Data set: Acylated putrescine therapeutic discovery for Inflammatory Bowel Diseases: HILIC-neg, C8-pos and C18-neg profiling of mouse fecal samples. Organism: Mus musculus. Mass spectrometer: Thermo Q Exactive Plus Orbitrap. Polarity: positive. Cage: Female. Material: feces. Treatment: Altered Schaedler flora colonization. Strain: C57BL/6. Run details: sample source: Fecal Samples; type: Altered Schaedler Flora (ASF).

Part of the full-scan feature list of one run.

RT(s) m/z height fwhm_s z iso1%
520 661.743 9.7e5 7 1 21
520 614.463 9.0e5 6 2 37
520 798.932 7.6e5 7 - -
520 651.236 4.3e5 7 2 42
521 603.535 9.6e5 4 1 36
521 614.212 9.5e5 8 - -
521 709.272 5.3e5 2 - -
521 807.069 4.3e5 3 - -
521 720.277 4.2e5 4 - -
521 868.538 3.6e5 5 1 42
521 799.263 3.5e5 5 - -
521 571.025 3.3e5 3 - -
521 698.515 5.1e5 11 - -
521 662.493 3.2e5 4 - -
521 842.639 3.1e5 3 1 77
521 628.586 5.7e5 3 1 37
522 797.928 1.2e6 9 3 146
522 881.592 5.3e5 4 1 34
522 694.528 3.3e5 5 - -
522 650.736 8.7e5 7 - -
522 861.637 6.2e5 6 - -
522 887.565 5.7e5 4 - -
522 792.649 4.2e5 4 - -
522 910.333 3.5e5 7 - -
522 904.591 1.6e6 4 1 53
522 602.955 1.2e6 8 2 84
522 735.540 8.2e5 4 - -
522 650.986 7.0e5 6 - -
522 603.707 6.2e5 7 - -
522 909.547 4.3e5 4 1 61
522 820.582 4.1e5 3 1 60
523 628.538 5.3e5 6 - -
523 861.972 5.3e5 6 - -
523 687.511 4.9e5 7 - -
523 707.557 4.2e5 3 1 47
523 603.206 1.4e6 9 - -
523 639.478 7.3e5 6 - -
523 925.622 4.4e5 3 1 60
523 523.472 3.4e5 5 - -
523 687.259 6.7e5 5 - -
523 846.626 4.6e5 7 1 72
523 698.267 4.4e5 8 2 64
524 753.549 1.6e6 4 - -
524 383.367 1.6e6 5 1 31
524 627.535 1.2e6 6 - -
524 628.723 1.0e6 8 - -
524 803.563 7.4e5 4 1 40
524 650.486 6.2e5 6 1 36
524 748.595 5.9e5 3 1 48
524 599.407 4.5e5 6 1 48
524 640.230 3.8e5 6 - -
524 861.303 3.6e5 8 - -
524 731.608 8.9e5 3 1 54
524 794.565 7.2e5 5 - -
524 564.535 4.8e5 5 - -
524 847.296 4.3e5 7 - -
524 687.009 4.5e5 4 1 30
524 558.488 3.1e5 4 - -
524 639.729 9.1e5 8 - -
525 622.540 1.1e6 5 1 42
525 629.453 7.0e5 5 1 47
525 707.523 5.1e5 4 1 40
525 795.569 4.2e5 6 - -
525 895.658 3.7e5 8 - -
525 585.464 3.1e5 4 - -
525 754.576 1.4e6 3 1 44
525 563.464 1.2e6 5 1 42
525 558.509 1.1e6 4 1 36
525 730.538 1.0e6 5 1 36
525 553.439 8.1e5 4 - -
525 639.980 7.2e5 8 - -
525 846.960 7.0e5 8 1 22
525 832.620 5.6e5 9 - -
525 832.955 3.2e5 5 - -
526 591.440 4.3e5 5 - -
526 895.992 3.2e5 8 - -
526 551.425 8.5e5 5 - -
526 649.516 4.2e5 4 1 57
526 637.458 4.0e5 3 - -
526 770.509 3.9e5 3 1 47
526 554.443 3.6e5 4 - -
526 713.530 3.1e5 3 - -
526 704.559 1.7e6 4 1 44
526 552.432 1.0e6 4 - -
526 676.503 6.2e5 6 - -
526 676.755 3.3e5 6 - -
526 967.631 3.1e5 4 - -
526 756.589 1.5e6 4 1 45
526 662.512 8.8e5 5 1 45
527 628.472 8.1e5 6 1 25
527 754.545 5.2e5 6 1 43
527 818.567 5.0e5 4 1 70
527 712.526 5.0e5 8 - -
527 831.952 4.9e5 7 3 145
527 629.225 4.6e5 3 - -
527 676.002 4.0e5 8 - -
527 880.984 3.7e5 9 - -
527 601.479 1.1e6 5 1 41
527 750.540 9.1e5 5 - -
527 838.638 7.9e5 3 1 47
527 816.656 4.2e5 3 1 60
527 628.973 7.2e5 7 - -
527 676.253 5.9e5 8 - -
527 597.528 4.3e5 6 - -
528 723.538 8.4e5 6 - -
528 693.564 1.3e6 4 - -
528 850.554 1.3e6 4 1 49
528 867.545 1.0e6 3 1 53
528 817.276 9.1e5 8 - -
528 665.497 7.9e5 5 - -
528 881.317 4.1e5 6 - -
528 798.542 6.0e5 4 - -
528 596.524 9.6e5 6 - -
528 399.769 5.7e5 4 2 42
528 844.537 4.0e5 4 1 44
529 817.611 1.3e6 8 3 84
529 617.466 1.1e6 5 2 93
529 783.067 5.8e5 3 1 25
529 654.741 4.5e5 7 - -
529 722.510 4.4e5 3 1 33
529 796.625 3.9e5 4 1 60
529 688.608 3.8e5 3 - -
529 818.640 3.5e5 3 1 61
529 771.572 3.5e5 3 2 71
529 768.551 1.5e6 3 1 45
529 740.520 6.8e5 4 1 48
529 694.568 6.7e5 4 1 27
529 764.556 5.4e5 3 1 55
529 822.585 4.3e5 4 - -
529 799.544 3.4e5 4 1 42
529 665.532 1.1e6 5 1 51
529 701.769 5.2e5 3 - -
530 653.989 6.1e5 2 2 95
530 818.279 5.2e5 5 - -
530 746.510 1.4e6 3 1 50
530 617.716 1.3e6 8 2 48
530 654.239 7.2e5 5 - -
530 665.246 7.1e5 9 2 57
530 663.494 6.4e5 5 1 56
530 664.996 6.1e5 7 1 29
530 865.973 4.4e5 3 3 98
530 691.265 3.5e5 2 - -
530 643.484 5.8e5 6 - -
530 713.027 4.0e5 5 - -
530 658.540 1.3e6 4 1 49
530 712.776 5.4e5 3 - -
531 691.014 4.7e5 7 - -
531 851.968 4.5e5 8 - -
531 908.612 3.1e5 4 - -
531 690.764 5.6e5 6 - -
531 890.583 3.3e5 4 - -
531 781.568 3.1e5 4 - -
531 774.609 1.8e6 4 1 54
531 629.551 1.3e6 3 1 41
531 683.502 4.3e5 5 1 36
531 851.298 4.3e5 5 1 72
531 690.511 4.0e5 3 1 46
531 911.562 3.9e5 5 - -
532 906.606 1.8e6 4 1 51
532 675.567 1.7e6 5 1 54
532 599.502 1.7e6 5 1 54
532 889.579 6.0e5 3 - -
532 678.545 5.0e5 3 1 44
532 816.590 4.9e5 3 - -
532 692.405 4.4e5 5 2 108
532 866.977 4.0e5 3 - -
532 632.227 1.2e6 8 2 48
532 660.577 6.5e5 5 - -
532 566.551 6.1e5 3 1 48
532 702.021 5.3e5 5 - -
532 680.258 3.9e5 5 - -
532 618.469 3.6e5 3 - -
532 643.232 9.7e5 6 - -
532 733.539 5.6e5 4 1 52
533 774.542 1.3e6 4 1 52
533 628.588 4.2e5 3 - -
533 643.735 3.2e5 9 - -
533 809.605 6.5e5 3 - -
533 851.633 5.3e5 6 - -
533 642.982 6.4e5 5 - -
533 366.139 6.1e5 7 1 23
533 423.398 5.1e5 5 1 34
534 837.292 6.2e5 8 - -
534 822.599 4.2e5 7 - -
534 653.550 3.7e5 7 - -
534 339.289 3.2e5 5 - -
534 733.622 3.2e5 4 1 48
534 842.671 1.5e6 4 1 54
534 772.629 5.2e5 5 1 57
534 679.756 5.0e5 5 - -
534 549.487 4.0e5 4 1 34
534 777.647 3.3e5 4 1 53
534 730.574 1.3e6 4 1 47
534 705.413 5.3e5 3 2 76
534 818.606 3.4e5 4 1 56
534 688.527 1.3e6 4 1 48
534 631.976 7.2e5 7 - -
534 598.541 6.1e5 4 1 41
534 756.554 5.3e5 4 1 53
534 679.505 3.8e5 7 2 113
535 864.653 1.9e6 4 1 56
535 668.750 4.9e5 7 - -
535 820.582 5.8e5 4 1 53
535 804.655 8.7e5 4 1 60
535 705.526 3.2e5 8 - -
535 749.553 9.0e5 3 - -
535 836.957 8.8e5 8 - -
535 716.530 4.3e5 5 - -
535 705.275 4.0e5 5 - -
535 716.281 3.2e5 5 2 59
536 826.637 1.5e6 4 1 54
536 763.568 1.2e6 3 1 50
536 792.553 8.9e5 4 1 62
536 613.423 5.9e5 5 1 43
536 856.583 4.1e5 3 1 63
536 885.656 3.4e5 5 - -
536 738.543 4.0e5 7 - -
536 668.499 3.9e5 7 2 119
536 814.561 8.3e5 5 1 50
536 758.613 4.9e5 3 1 47
536 353.266 4.2e5 8 - -
536 669.251 3.6e5 6 - -
536 381.297 3.1e5 7 - -
537 627.496 4.1e5 5 1 43
537 601.423 1.2e6 6 1 44
537 398.386 7.5e5 6 1 22
537 772.525 6.9e5 4 1 65
537 572.524 5.6e5 5 - -
537 385.383 5.1e5 5 1 30
537 577.480 5.0e5 5 - -
537 610.483 4.5e5 3 1 54
537 622.540 4.4e5 4 1 40
537 657.994 4.5e5 7 - -
537 657.495 3.4e5 3 - -
538 876.571 6.9e5 4 1 52
538 790.572 1.3e6 4 - -
538 540.535 8.0e5 5 1 39
538 893.560 5.4e5 4 - -
538 523.509 4.3e5 4 1 44
538 563.504 3.8e5 4 1 57
538 361.327 3.6e5 7 - -
538 412.777 3.5e5 3 - -
538 767.538 3.4e5 4 - -
538 580.530 3.1e5 3 1 36
538 577.519 4.9e5 4 1 45
539 766.536 8.3e5 5 - -
539 740.557 6.7e5 3 - -
539 824.555 3.9e5 4 1 51
539 360.324 1.4e6 9 - -
539 646.737 9.3e5 7 - -
539 791.575 6.8e5 4 - -
539 657.743 6.5e5 7 2 45
539 856.304 5.6e5 7 1 25
539 748.526 5.6e5 4 - -
539 882.607 4.1e5 6 1 72
539 870.982 3.7e5 3 - -
539 676.528 1.4e6 4 1 44
539 646.487 5.6e5 7 2 122
539 605.550 5.3e5 6 - -
539 568.567 5.3e5 5 - -
539 900.570 3.3e5 3 1 61
539 894.563 3.1e5 3 1 37
539 852.653 8.0e5 3 1 50
539 805.580 5.0e5 5 1 66
539 694.268 4.3e5 2 - -
539 741.560 3.4e5 3 - -
540 790.534 7.9e5 3 1 45
540 830.671 5.4e5 4 1 52
540 855.970 4.9e5 7 - -
540 683.512 3.9e5 3 - -
540 647.238 4.8e5 7 - -
541 683.261 5.2e5 7 - -
541 660.556 4.0e5 4 - -
541 856.638 4.0e5 7 - -
542 593.514 1.0e6 3 - -
542 651.567 9.6e5 3 1 49
542 672.254 4.7e5 4 - -
542 654.547 3.8e5 3 - -
542 824.616 6.3e5 5 1 49
542 756.590 3.8e5 4 1 48
542 566.551 3.7e5 6 1 42
542 714.543 5.9e5 4 1 48
542 594.518 4.4e5 3 1 25
542 614.554 3.9e5 5 1 28
543 732.554 1.3e6 4 1 50
543 612.590 6.4e5 4 1 45
543 796.582 5.5e5 6 1 48
543 780.590 4.7e5 3 1 47
543 983.875 8.2e5 3 1 74
543 672.505 3.4e5 7 - -
543 875.986 3.1e5 9 - -
543 699.413 4.9e5 3 2 82
544 366.139 4.5e5 3 - -
545 661.248 5.8e5 9 - -
545 565.567 1.5e6 4 1 36
546 660.997 3.7e5 9 - -
546 615.440 1.8e6 3 1 49
547 818.606 3.4e5 8 1 41
547 589.531 3.3e5 3 - -
547 603.496 3.2e5 3 1 52
547 724.525 1.3e6 3 1 46
547 475.414 1.1e6 3 1 34
547 553.459 1.1e6 3 1 43
547 784.583 9.0e5 3 1 42
547 661.498 5.2e5 6 - -
547 399.398 5.2e5 6 1 41
547 598.540 4.6e5 3 - -
547 720.553 3.7e5 3 1 44
547 794.606 1.9e6 6 1 56
547 760.621 9.5e5 3 1 25
547 665.510 5.9e5 4 1 50
547 792.551 4.8e5 5 1 49
547 419.352 4.1e5 4 1 27
547 779.543 4.0e5 2 1 63
547 490.425 3.8e5 1 - -
548 578.530 5.5e5 6 1 53
548 661.559 5.3e5 4 1 31
548 697.771 3.7e5 2 - -
548 661.749 3.7e5 6 - -
548 820.677 1.2e6 4 - -
548 656.618 1.0e6 4 1 44
548 584.446 3.6e5 3 1 59
549 660.556 1.1e6 4 - -
549 619.529 1.6e6 4 1 52
549 677.582 1.0e6 3 1 52
550 337.273 1.6e6 4 1 33
550 686.764 3.5e5 5 - -
550 339.289 1.8e6 4 1 28
550 675.758 5.7e5 4 2 60
550 1000.787 3.9e5 4 1 92
550 723.287 3.2e5 2 - -
550 736.542 5.7e5 4 - -
550 735.587 3.8e5 3 - -
551 708.510 4.8e5 3 1 42
551 327.078 3.5e5 3 - -
551 676.009 4.5e5 3 - -
551 674.439 4.2e5 4 2 82
551 695.597 4.0e5 3 1 41
551 607.390 3.7e5 2 - -
551 821.678 3.2e5 6 1 38
551 713.607 4.4e5 3 1 53
551 740.559 4.2e5 5 - -
551 701.408 4.2e5 5 1 55
551 682.634 9.1e5 4 1 47
551 730.634 4.2e5 3 1 44
551 439.356 3.1e5 3 1 35
552 800.616 1.8e6 6 1 56
552 655.565 1.0e6 4 1 43
552 776.559 8.5e5 3 1 58
552 862.632 4.0e5 5 - -
552 569.514 3.9e5 5 - -
552 734.605 4.9e5 4 1 21
552 607.470 4.6e5 4 1 44
552 600.556 1.7e6 5 1 41
552 758.570 3.3e5 5 1 51
553 677.549 3.7e5 4 - -
553 824.616 7.3e5 4 1 62
554 751.571 5.2e5 4 - -
554 674.514 7.9e5 3 1 43
554 688.609 9.3e5 5 - -
554 653.571 3.2e5 4 - -
555 693.564 1.8e6 6 - -
555 770.605 1.7e6 5 1 50
555 750.541 5.1e5 4 1 36
555 826.665 3.2e5 4 1 26
555 802.676 1.0e6 3 1 54
555 949.538 3.2e5 4 3 183
555 689.612 3.8e5 5 1 24
555 768.552 8.7e5 4 1 44
555 694.567 8.1e5 6 - -
555 624.556 6.8e5 4 1 47
555 629.512 6.3e5 4 1 46
555 795.609 5.8e5 3 - -
555 706.923 4.8e5 4 2 53
556 772.621 1.3e6 6 1 45
556 789.586 1.2e6 4 - -
556 784.629 4.6e5 5 - -
556 366.139 3.7e5 6 - -
556 950.540 3.4e5 5 - -
556 774.541 3.3e5 4 1 53
557 807.596 9.0e5 3 1 49
557 706.421 6.0e5 4 - -
557 790.589 4.9e5 4 - -
557 761.604 4.8e5 3 - -
557 668.655 4.5e5 4 1 44
557 796.585 3.4e5 4 1 53
557 802.640 3.1e5 4 1 48
558 678.601 9.1e5 3 1 47
558 667.527 7.4e5 4 1 49
558 850.674 5.4e5 3 1 49
558 796.620 4.8e5 6 - -
558 662.572 7.7e5 6 1 44
559 594.582 3.1e5 4 1 43
559 656.619 1.4e6 4 1 43
560 633.485 1.8e6 4 1 38
560 339.289 1.8e6 4 1 25
560 716.559 1.0e6 4 1 44
560 595.530 9.4e5 3 - -
560 817.612 7.0e5 3 1 57
560 1006.740 6.2e5 3 1 66
